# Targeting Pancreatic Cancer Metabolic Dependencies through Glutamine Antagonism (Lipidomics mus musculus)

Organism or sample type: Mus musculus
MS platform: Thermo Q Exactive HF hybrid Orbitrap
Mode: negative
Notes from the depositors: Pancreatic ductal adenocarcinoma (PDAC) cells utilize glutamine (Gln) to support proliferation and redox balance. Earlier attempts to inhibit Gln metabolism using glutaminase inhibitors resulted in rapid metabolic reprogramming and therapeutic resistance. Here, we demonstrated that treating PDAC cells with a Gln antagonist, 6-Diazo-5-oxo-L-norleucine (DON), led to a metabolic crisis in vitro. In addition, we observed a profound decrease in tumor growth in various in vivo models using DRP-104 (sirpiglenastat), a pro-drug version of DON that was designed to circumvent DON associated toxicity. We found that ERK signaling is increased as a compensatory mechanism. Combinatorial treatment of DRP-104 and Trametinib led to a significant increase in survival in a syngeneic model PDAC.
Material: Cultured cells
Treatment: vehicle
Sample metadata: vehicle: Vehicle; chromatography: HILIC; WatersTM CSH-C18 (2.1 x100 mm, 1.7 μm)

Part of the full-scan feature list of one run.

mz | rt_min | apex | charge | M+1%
857.558 | 16.41 | 1.6e4 | - | -
686.604 | 16.41 | 1.3e4 | - | -
1419.933 | 16.41 | 1.1e4 | - | -
904.712 | 16.41 | 9.4e3 | - | -
451.452 | 16.43 | 4.9e4 | 1 | 29
665.574 | 16.43 | 2.8e4 | 1 | 43
1423.967 | 16.45 | 2.1e4 | 1 | 96
669.570 | 16.47 | 1.9e4 | - | -
686.559 | 16.47 | 1.3e4 | - | -
659.539 | 16.47 | 1.0e4 | - | -
709.600 | 16.49 | 4.2e4 | 1 | 56
735.614 | 16.49 | 3.6e4 | 1 | 57
641.573 | 16.49 | 2.0e4 | - | -
822.441 | 16.49 | 1.3e4 | - | -
1385.951 | 16.49 | 1.3e4 | 1 | 103
1450.985 | 16.49 | 1.1e4 | - | -
695.585 | 16.49 | 9.8e3 | - | -
653.574 | 16.49 | 7.2e3 | - | -
796.705 | 16.49 | 6.4e3 | - | -
667.589 | 16.52 | 6.0e4 | 1 | 46
901.712 | 16.52 | 4.9e4 | - | -
799.679 | 16.52 | 1.0e4 | - | -
643.545 | 16.52 | 1.0e4 | - | -
825.416 | 16.52 | 9.6e3 | - | -
696.653 | 16.54 | 3.8e4 | - | -
693.605 | 16.54 | 2.7e4 | - | -
682.637 | 16.54 | 1.8e4 | - | -
720.652 | 16.56 | 3.9e4 | - | -
674.647 | 16.56 | 9.9e3 | - | -
743.653 | 16.58 | 1.3e4 | 1 | 39
627.551 | 16.58 | 9.4e3 | - | -
835.636 | 16.58 | 7.1e3 | - | -
405.978 | 16.58 | 6.6e3 | - | -
692.657 | 16.60 | 6.9e4 | 1 | 50
724.647 | 16.60 | 4.9e4 | - | -
904.871 | 16.60 | 4.4e4 | - | -
678.642 | 16.60 | 2.8e4 | - | -
773.664 | 16.60 | 2.1e4 | 1 | 39
746.645 | 16.60 | 1.4e4 | - | -
389.273 | 16.60 | 1.2e4 | - | -
621.469 | 16.60 | 1.2e4 | - | -
448.274 | 16.60 | 1.1e4 | - | -
766.658 | 16.60 | 9.6e3 | - | -
477.198 | 16.60 | 8.9e3 | - | -
770.689 | 16.60 | 8.7e3 | - | -
734.589 | 16.60 | 8.2e3 | - | -
989.656 | 16.60 | 7.9e3 | 1 | 80
766.694 | 16.60 | 7.8e3 | - | -
736.560 | 16.60 | 6.8e3 | - | -
447.219 | 16.60 | 6.6e3 | - | -
1421.949 | 16.63 | 4.2e4 | 1 | 87
753.549 | 16.63 | 4.0e4 | - | -
1347.935 | 16.63 | 1.8e4 | - | -
1395.931 | 16.63 | 1.8e4 | - | -
801.605 | 16.63 | 1.3e4 | 1 | 58
916.739 | 16.63 | 1.1e4 | - | -
751.579 | 16.63 | 8.9e3 | - | -
769.480 | 16.63 | 6.3e3 | - | -
606.450 | 16.65 | 1.7e4 | - | -
747.601 | 16.65 | 1.6e4 | 1 | 52
699.480 | 16.65 | 1.0e4 | - | -
781.570 | 16.68 | 5.9e4 | 1 | 26
1447.964 | 16.68 | 2.1e4 | 1 | 88
465.468 | 16.70 | 1.4e4 | 1 | 34
739.659 | 16.72 | 2.8e4 | 1 | 56
1451.999 | 16.72 | 2.3e4 | 1 | 98
737.687 | 16.72 | 8.0e3 | - | -
650.647 | 16.76 | 3.1e4 | - | -
734.680 | 16.76 | 2.6e4 | - | -
1413.983 | 16.76 | 2.1e4 | 1 | 87
783.684 | 16.76 | 1.4e4 | 1 | 42
1387.967 | 16.76 | 1.0e4 | - | -
740.679 | 16.79 | 1.1e4 | - | -
780.710 | 16.79 | 7.9e3 | - | -
413.271 | 16.79 | 7.3e3 | - | -
757.669 | 16.81 | 2.3e4 | 1 | 53
754.694 | 16.81 | 1.3e4 | 1 | 46
730.650 | 16.81 | 1.0e4 | - | -
958.749 | 16.81 | 7.9e3 | - | -
722.668 | 16.83 | 5.0e4 | 1 | 50
698.624 | 16.83 | 3.3e4 | - | -
894.655 | 16.83 | 3.2e4 | - | -
736.684 | 16.83 | 2.0e4 | - | -
787.680 | 16.83 | 1.2e4 | - | -
595.418 | 16.83 | 9.8e3 | 1 | 51
755.654 | 16.83 | 8.9e3 | - | -
936.702 | 16.88 | 2.0e4 | - | -
837.560 | 16.88 | 7.9e3 | - | -
605.447 | 16.90 | 3.9e4 | - | -
1449.980 | 16.90 | 3.4e4 | 1 | 82
1375.966 | 16.90 | 2.0e4 | 1 | 100
763.647 | 16.90 | 1.9e4 | 1 | 43
1423.965 | 16.90 | 1.9e4 | 1 | 85
750.576 | 16.90 | 1.4e4 | - | -
755.546 | 16.92 | 1.8e4 | - | -
809.583 | 16.92 | 6.4e3 | - | -
1454.014 | 16.94 | 4.1e4 | 1 | 91
559.441 | 16.94 | 2.8e4 | 1 | 39
721.636 | 16.94 | 1.6e4 | - | -
737.631 | 16.94 | 1.3e4 | 1 | 50
